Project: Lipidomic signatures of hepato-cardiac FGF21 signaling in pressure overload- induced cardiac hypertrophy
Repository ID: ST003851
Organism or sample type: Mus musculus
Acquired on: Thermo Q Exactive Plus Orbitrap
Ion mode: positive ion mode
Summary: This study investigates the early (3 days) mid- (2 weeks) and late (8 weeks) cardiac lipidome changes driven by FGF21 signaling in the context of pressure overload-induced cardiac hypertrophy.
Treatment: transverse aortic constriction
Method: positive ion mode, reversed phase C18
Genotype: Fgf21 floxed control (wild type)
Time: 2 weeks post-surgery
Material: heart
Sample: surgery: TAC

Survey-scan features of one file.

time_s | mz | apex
354 | 890.5526 | 7.7e4
354 | 171.1375 | 6.7e4
355 | 184.0729 | 1.8e6
355 | 787.0615 | 6.6e5
355 | 760.5847 | 2.3e5
355 | 760.5642 | 2.3e5
355 | 627.5340 | 1.9e5
355 | 899.6458 | 1.2e5
355 | 183.1012 | 1.1e5
355 | 599.5029 | 8.6e4
355 | 184.9851 | 8.5e4
355 | 783.2786 | 7.1e4
355 | 1184.8408 | 7.1e4
356 | 525.0448 | 7.9e5
356 | 842.6273 | 2.5e5
356 | 195.7660 | 2.4e5
356 | 885.4922 | 2.2e5
356 | 1201.8074 | 2.1e5
356 | 836.5559 | 1.6e5
356 | 440.3571 | 1.5e5
356 | 852.6102 | 1.0e5
356 | 884.4940 | 1.0e5
356 | 866.5208 | 9.9e4
356 | 1230.7865 | 9.6e4
356 | 812.0277 | 9.0e4
357 | 790.5561 | 3.4e5
357 | 719.5425 | 2.5e5
357 | 810.5251 | 2.2e5
357 | 1195.8339 | 2.1e5
357 | 805.0491 | 2.0e5
357 | 838.5363 | 1.5e5
357 | 1196.3327 | 1.3e5
357 | 195.7634 | 1.0e5
357 | 781.8505 | 9.5e4
357 | 1232.2890 | 8.5e4
357 | 794.0579 | 8.4e4
357 | 774.5383 | 8.3e4
357 | 845.0215 | 7.6e4
357 | 196.1327 | 7.3e4
357 | 941.5433 | 6.8e4
358 | 820.5230 | 5.2e5
358 | 171.1487 | 5.0e5
358 | 826.6062 | 2.9e5
358 | 811.5281 | 2.3e5
358 | 801.5391 | 1.2e5
358 | 772.4888 | 9.1e4
358 | 1235.7994 | 9.0e4
358 | 1004.7585 | 8.5e4
358 | 916.6816 | 7.8e4
358 | 167.1063 | 6.9e4
359 | 714.5065 | 1.4e6
359 | 742.5745 | 2.2e5
359 | 722.5116 | 1.7e5
359 | 886.4945 | 1.2e5
359 | 1231.7892 | 1.1e5
359 | 872.5382 | 1.1e5
359 | 821.5780 | 7.4e4
360 | 840.6208 | 1.7e6
360 | 851.6329 | 3.7e5
360 | 426.3202 | 3.3e5
360 | 1024.6762 | 1.3e5
360 | 708.4960 | 7.3e4
360 | 843.6285 | 7.3e4
360 | 193.1219 | 6.7e4
361 | 164.1430 | 4.0e5
361 | 844.5826 | 3.7e5
361 | 554.4770 | 1.1e5
361 | 195.1376 | 7.3e4
362 | 746.5120 | 1.5e6
363 | 889.5283 | 1.2e5
363 | 751.5832 | 1.5e6
363 | 788.5563 | 1.1e6
363 | 376.2942 | 7.3e5
363 | 195.1222 | 1.7e5
363 | 745.5849 | 1.1e5
363 | 836.6149 | 1.1e5
363 | 908.6166 | 6.9e4
364 | 786.5029 | 4.8e5
364 | 836.5189 | 1.8e5
364 | 372.2217 | 8.8e4
364 | 516.3312 | 7.2e4
365 | 760.4896 | 1.3e5
365 | 208.1327 | 9.2e4
365 | 869.6009 | 7.9e4
365 | 890.6379 | 6.9e4
366 | 353.2915 | 4.1e5
366 | 777.6121 | 1.5e5
366 | 404.2633 | 1.0e5
366 | 348.2370 | 8.0e4
368 | 798.5028 | 2.5e5
368 | 911.6474 | 8.9e4
368 | 302.1953 | 8.3e4
369 | 195.1221 | 1.4e5
369 | 332.2058 | 8.9e4
369 | 374.2527 | 8.6e4
369 | 352.2320 | 7.9e4
370 | 812.5182 | 3.9e5
370 | 814.6027 | 3.3e5
370 | 339.2884 | 3.1e5
370 | 589.5183 | 2.8e5
370 | 877.6412 | 2.1e5
370 | 718.5824 | 2.1e5
370 | 838.5702 | 1.7e5
370 | 715.5459 | 1.6e5
370 | 960.7323 | 1.5e5
370 | 460.2678 | 1.2e5
370 | 378.2475 | 1.1e5
370 | 888.6215 | 1.0e5
370 | 156.1379 | 9.7e4
370 | 376.2319 | 9.5e4
370 | 214.2272 | 8.9e4
370 | 176.1277 | 8.9e4
370 | 402.2841 | 8.8e4
370 | 344.2421 | 7.5e4
370 | 358.3669 | 7.2e4
370 | 742.5644 | 6.9e4
370 | 330.2629 | 6.8e4
371 | 740.5589 | 1.1e6
371 | 601.5182 | 1.0e6
371 | 563.5024 | 3.3e5
371 | 851.5890 | 3.1e5
371 | 893.6363 | 2.9e5
371 | 824.5409 | 2.5e5
371 | 802.6075 | 2.4e5
371 | 386.3770 | 1.9e5
371 | 841.5696 | 1.7e5
371 | 649.5181 | 1.7e5
371 | 691.5747 | 9.7e4
371 | 302.3044 | 9.2e4
371 | 229.2268 | 8.8e4
371 | 366.2476 | 8.2e4
371 | 432.2945 | 8.2e4
371 | 434.3104 | 7.3e4
371 | 362.2526 | 7.2e4
373 | 385.2725 | 1.7e6
373 | 584.2972 | 1.5e6
373 | 820.5795 | 1.4e6
373 | 730.5377 | 1.2e6
373 | 781.5578 | 1.2e6
373 | 823.5575 | 1.1e6
373 | 566.2868 | 1.1e6
373 | 747.5155 | 1.0e6
373 | 789.5894 | 5.8e5
373 | 762.5054 | 4.1e5
373 | 690.5430 | 3.7e5
373 | 695.4840 | 3.6e5
373 | 390.2475 | 1.2e5
373 | 360.2371 | 1.0e5
373 | 474.2838 | 9.0e4
375 | 844.5201 | 6.9e5
375 | 525.3795 | 3.0e5
377 | 1407.1408 | 4.1e5
379 | 560.9012 | 5.3e5
379 | 805.5747 | 9.2e5
379 | 911.5601 | 7.1e5
379 | 202.0164 | 5.2e5
379 | 188.1077 | 4.7e5
379 | 226.1194 | 3.8e5
379 | 201.5145 | 3.8e5
381 | 805.8124 | 9.9e5
382 | 764.5569 | 1.2e6
382 | 716.5580 | 8.0e5
384 | 201.7629 | 1.2e6
384 | 807.3194 | 8.6e5
384 | 637.4778 | 4.7e5
386 | 756.5539 | 1.7e6
386 | 788.5239 | 5.6e5
386 | 584.2971 | 3.9e5
386 | 566.2871 | 2.8e5
387 | 781.5576 | 4.3e5
387 | 776.5232 | 3.3e5
387 | 1238.8094 | 3.1e5
387 | 425.6548 | 2.6e5
388 | 820.5832 | 8.8e5
388 | 718.5367 | 7.7e5
388 | 718.5180 | 4.2e5
388 | 835.0267 | 1.8e5
388 | 238.2271 | 1.7e5
388 | 195.1375 | 1.1e5
389 | 844.5204 | 3.4e5
389 | 204.9803 | 1.1e5
390 | 169.1695 | 1.2e6
390 | 780.5535 | 8.3e5
390 | 790.5381 | 6.9e5
390 | 802.5756 | 3.4e5
390 | 204.9771 | 2.2e5
390 | 848.6133 | 1.8e5
390 | 528.4097 | 1.4e5
390 | 205.1052 | 1.2e5
390 | 204.9750 | 1.0e5
390 | 372.2220 | 7.6e4
390 | 512.4153 | 7.1e4
390 | 229.2269 | 6.8e4
391 | 814.5360 | 3.5e5
391 | 768.5529 | 1.5e5
391 | 496.4197 | 9.0e4
392 | 746.5120 | 1.7e6
392 | 854.5629 | 1.5e6
392 | 577.5180 | 6.0e5
392 | 828.5288 | 3.9e5
392 | 204.8518 | 2.1e5
392 | 204.9828 | 1.9e5
392 | 438.3777 | 1.8e5
392 | 178.1221 | 1.5e5
392 | 660.4910 | 1.4e5
392 | 152.1067 | 1.2e5
392 | 208.2678 | 1.0e5
393 | 840.5511 | 8.5e5
393 | 171.1851 | 8.1e5
393 | 752.5206 | 6.6e5
393 | 204.8545 | 3.7e5
393 | 776.5577 | 2.1e5
393 | 482.4038 | 2.0e5
393 | 811.5878 | 1.7e5
393 | 208.2704 | 1.7e5
393 | 389.3960 | 1.5e5
393 | 195.1221 | 1.4e5
393 | 158.1536 | 1.4e5
393 | 468.3885 | 1.2e5
393 | 152.0703 | 1.2e5
393 | 691.5458 | 1.2e5
393 | 616.4626 | 1.0e5
393 | 751.5709 | 9.7e4
393 | 214.2273 | 9.3e4
393 | 182.1648 | 8.0e4
393 | 614.4829 | 6.8e4
394 | 167.1539 | 1.3e6
394 | 170.1729 | 1.7e5
394 | 185.9830 | 1.2e5
394 | 175.1226 | 9.1e4
395 | 224.1275 | 1.2e6
395 | 240.2428 | 1.8e5
395 | 719.5434 | 8.3e4
395 | 269.2103 | 7.9e4
395 | 329.0042 | 7.8e4
396 | 304.2990 | 4.5e5
396 | 239.1483 | 1.8e5
396 | 949.6623 | 1.3e5
396 | 179.1063 | 8.2e4
396 | 651.5340 | 1.8e6
396 | 167.1539 | 1.3e6
396 | 793.5923 | 1.0e6
396 | 890.6376 | 8.4e5
396 | 171.1488 | 6.0e5
396 | 774.5426 | 5.0e5
396 | 831.5540 | 3.1e5
396 | 672.4961 | 2.2e5
396 | 163.0750 | 2.1e5
396 | 890.6149 | 1.7e5
396 | 344.2270 | 1.7e5
396 | 846.5617 | 1.6e5
396 | 440.3571 | 1.4e5
396 | 346.3095 | 1.3e5
396 | 222.1483 | 1.2e5
396 | 424.3622 | 1.1e5
396 | 923.6241 | 8.3e4
396 | 284.3303 | 7.1e4
397 | 659.4912 | 9.8e5
397 | 439.9960 | 5.4e5
397 | 368.4241 | 3.1e5
397 | 747.5423 | 2.2e5
397 | 212.2116 | 2.0e5
397 | 706.5842 | 2.0e5
397 | 876.6223 | 1.7e5
397 | 195.1224 | 1.6e5
397 | 704.5149 | 1.2e5
397 | 452.3936 | 8.5e4
397 | 556.4409 | 8.2e4
397 | 474.2835 | 7.0e4
399 | 169.1696 | 1.4e6
399 | 804.5916 | 7.5e5
399 | 858.5225 | 7.2e5
399 | 911.5741 | 6.8e5
399 | 923.6483 | 4.4e5
399 | 816.5528 | 2.7e5
399 | 702.5066 | 2.7e5
399 | 661.5277 | 2.5e5
399 | 589.5181 | 2.3e5
399 | 937.6637 | 1.9e5
399 | 1317.9738 | 1.8e5
399 | 817.5935 | 1.7e5
399 | 895.6151 | 1.6e5
399 | 178.1223 | 1.4e5
399 | 399.2497 | 1.3e5
399 | 173.2009 | 1.3e5
399 | 572.4364 | 1.3e5
399 | 228.2317 | 1.2e5
399 | 330.4995 | 1.0e5
400 | 864.6203 | 1.3e6
400 | 850.6048 | 4.2e5
400 | 536.1645 | 2.3e5
400 | 424.4865 | 2.1e5
400 | 793.7205 | 2.0e5
400 | 153.1383 | 1.9e5
400 | 894.5478 | 1.5e5
400 | 514.5336 | 1.3e5
400 | 211.1324 | 1.0e5
400 | 302.3044 | 9.3e4
400 | 891.6182 | 8.4e4
400 | 253.1428 | 8.3e4
400 | 282.2783 | 8.3e4
400 | 176.1278 | 8.0e4
400 | 432.2947 | 7.6e4
401 | 224.1276 | 1.7e6
401 | 171.1852 | 8.9e5
401 | 830.5501 | 5.9e5
401 | 186.0577 | 4.1e5
401 | 790.6061 | 3.8e5
401 | 740.5579 | 3.3e5
401 | 862.5571 | 2.8e5
401 | 754.5363 | 2.6e5
401 | 338.3407 | 2.3e5
401 | 210.1960 | 1.6e5
401 | 748.5444 | 1.3e5
401 | 222.1119 | 1.1e5
403 | 818.6038 | 9.6e5
403 | 752.5589 | 7.5e5
403 | 932.6195 | 7.4e5
403 | 795.5731 | 7.1e5
403 | 909.5454 | 4.6e5
403 | 884.6153 | 4.5e5
403 | 946.6369 | 4.2e5
403 | 194.1172 | 4.1e5
403 | 755.6058 | 3.2e5
403 | 274.2732 | 2.6e5
403 | 814.5738 | 2.5e5
403 | 1465.0993 | 1.5e5
403 | 730.5391 | 1.2e5
405 | 341.3041 | 9.8e5
405 | 796.5829 | 7.0e5
405 | 645.5442 | 6.8e5
405 | 1496.0665 | 5.8e5
405 | 583.3236 | 4.6e5
405 | 361.2727 | 4.2e5
405 | 974.6674 | 3.7e5
405 | 988.6835 | 3.6e5
405 | 805.5939 | 3.1e5
407 | 786.5017 | 7.0e5
407 | 778.5378 | 4.2e5
407 | 798.5402 | 3.6e5
407 | 826.6049 | 3.2e5
407 | 391.2831 | 2.7e5
407 | 872.6807 | 2.4e5
407 | 415.2104 | 2.2e5
409 | 840.6208 | 1.3e6
409 | 805.5528 | 4.9e5
409 | 851.6070 | 3.3e5
409 | 765.2157 | 2.7e5
409 | 193.6147 | 2.4e5
409 | 169.0855 | 1.6e5
411 | 653.5496 | 1.5e6
411 | 865.6409 | 1.4e6
411 | 930.6042 | 1.2e6
411 | 193.3661 | 1.1e6
411 | 195.7666 | 7.5e5
411 | 193.3636 | 6.3e5
411 | 193.4892 | 5.5e5
411 | 913.5778 | 5.5e5
411 | 624.4799 | 5.3e5
411 | 195.7640 | 5.0e5
411 | 193.4935 | 4.4e5
411 | 797.5858 | 4.1e5
411 | 193.4911 | 4.0e5
411 | 781.8452 | 3.9e5
411 | 783.2837 | 3.8e5
411 | 193.4868 | 3.3e5
411 | 191.2554 | 3.2e5
411 | 879.6552 | 2.8e5
411 | 193.6167 | 2.7e5
411 | 658.5394 | 2.4e5
411 | 763.8269 | 1.9e5
411 | 191.2535 | 1.8e5
411 | 371.3145 | 1.8e5
411 | 698.5118 | 1.8e5
411 | 193.6119 | 1.6e5
411 | 851.6250 | 1.8e6
413 | 804.5501 | 8.9e5
413 | 866.6240 | 7.8e5
413 | 800.5762 | 2.8e5
413 | 850.5584 | 2.1e5
413 | 623.4800 | 7.2e5
413 | 818.5655 | 4.9e5
413 | 728.5230 | 4.8e5
413 | 198.8536 | 4.0e5
413 | 198.8512 | 2.4e5
413 | 198.9798 | 1.9e5
413 | 198.9756 | 1.9e5
413 | 196.5203 | 1.6e5
415 | 551.5026 | 4.3e5
415 | 1486.0215 | 3.9e5
415 | 199.1801 | 2.6e5
415 | 198.9734 | 1.9e5
417 | 760.5277 | 1.8e6
417 | 186.0576 | 2.3e5
419 | 867.6384 | 5.5e5
419 | 717.5900 | 3.8e5
419 | 170.1728 | 2.1e5
419 | 202.2685 | 1.9e5
421 | 877.6399 | 1.4e6
421 | 700.5713 | 1.2e6
